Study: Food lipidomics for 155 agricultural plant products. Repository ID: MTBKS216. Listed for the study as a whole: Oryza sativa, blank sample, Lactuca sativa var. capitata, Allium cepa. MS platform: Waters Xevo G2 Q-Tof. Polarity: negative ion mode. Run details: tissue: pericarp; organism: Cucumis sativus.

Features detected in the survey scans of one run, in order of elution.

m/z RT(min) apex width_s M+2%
319.227 10.89 2.1e2 3 -
670.462 10.90 4.9e2 4 -
123.057 10.90 2.5e2 2 -
695.465 10.91 7.2e2 2 -
124.051 10.91 2.0e2 4 -
672.460 10.91 3.8e2 5 -
322.713 10.91 3.4e2 3 -
199.807 10.91 3.2e2 2 -
699.503 10.91 2.4e2 3 -
937.536 10.92 5.5e2 1 -
756.446 10.92 4.0e2 3 -
754.435 10.92 3.0e2 4 -
758.464 10.92 2.2e2 5 -
692.438 10.92 4.5e2 3 -
195.813 10.93 4.4e2 2 -
134.895 10.93 2.8e2 1 -
221.849 10.93 2.2e2 3 -
697.495 10.94 4.1e2 2 -
139.006 10.94 2.9e2 3 -
142.886 10.94 4.6e2 2 -
159.980 10.94 2.8e2 3 -
107.026 10.94 4.1e2 1 -
106.041 10.94 2.1e2 3 -
670.449 10.95 5.2e2 6 -
694.458 10.96 4.0e2 3 -
231.947 10.97 2.6e2 2 -
691.444 10.97 6.2e2 3 -
127.056 10.97 2.2e2 4 -
672.474 10.98 4.8e2 4 -
134.034 10.98 2.1e2 3 -
199.803 10.98 1.9e2 3 -
144.882 10.98 5.4e2 3 -
756.429 10.98 2.4e2 3 -
697.498 10.98 2.4e2 2 -
124.054 11.00 2.3e2 1 -
692.449 11.01 2.1e2 5 -
142.884 11.01 3.8e2 5 -
696.475 11.02 4.6e2 3 -
732.454 11.02 4.5e2 2 -
727.400 11.02 6.0e2 2 -
732.441 11.02 3.2e2 3 -
199.808 11.02 2.7e2 2 -
758.469 11.03 3.0e2 2 -
146.968 11.04 4.5e2 7 -
144.878 11.04 3.6e2 4 -
197.809 11.04 6.7e2 5 -
324.715 11.04 2.4e2 5 -
734.462 11.04 2.4e2 1 -
672.470 11.05 4.6e2 4 -
134.043 11.05 2.2e2 2 -
691.446 11.07 7.0e2 3 -
672.482 11.07 5.2e2 4 -
123.057 11.07 2.8e2 2 -
756.446 11.08 4.3e2 7 -
174.861 11.08 2.4e2 2 -
938.534 11.08 2.1e2 3 -
286.756 11.08 2.0e2 3 -
320.719 11.09 3.0e2 1 -
692.434 11.09 2.5e2 2 -
756.464 11.09 5.9e2 3 -
734.462 11.09 2.2e2 3 -
144.884 11.10 4.0e2 8 -
692.452 11.10 2.6e2 2 -
146.965 11.10 6.3e2 3 -
124.052 11.10 4.5e2 2 -
754.434 11.10 4.3e2 2 -
199.806 11.11 3.5e2 2 -
691.430 11.11 6.1e2 2 -
734.455 11.11 3.2e2 1 -
187.939 11.11 2.2e2 2 -
159.982 11.11 2.2e2 3 -
137.007 11.12 3.9e2 2 -
160.898 11.12 3.7e2 2 -
776.426 11.12 3.6e2 1 -
324.717 11.13 2.4e2 2 -
795.387 11.14 2.2e2 2 -
142.887 11.15 4.3e2 4 -
322.715 11.15 6.9e2 4 -
755.438 11.15 1.9e2 3 -
146.968 11.16 4.5e2 3 -
692.445 11.16 4.4e2 2 -
119.943 11.16 2.0e2 1 -
694.457 11.17 6.3e2 2 -
320.720 11.17 2.6e2 3 -
130.040 11.17 2.4e2 2 -
123.057 11.18 2.8e2 2 -
136.055 11.18 2.3e2 4 -
201.961 11.18 1.9e2 2 -
691.436 11.19 7.0e2 9 -
150.064 11.19 2.4e2 2 -
142.883 11.19 2.2e2 3 -
144.880 11.19 4.5e2 2 -
124.054 11.19 2.8e2 2 -
127.051 11.19 3.4e2 2 -
106.041 11.19 2.8e2 4 -
107.026 11.20 2.4e2 2 -
195.813 11.20 5.5e2 4 -
672.474 11.20 4.6e2 2 -
320.725 11.20 2.5e2 2 -
197.810 11.21 5.0e2 5 -
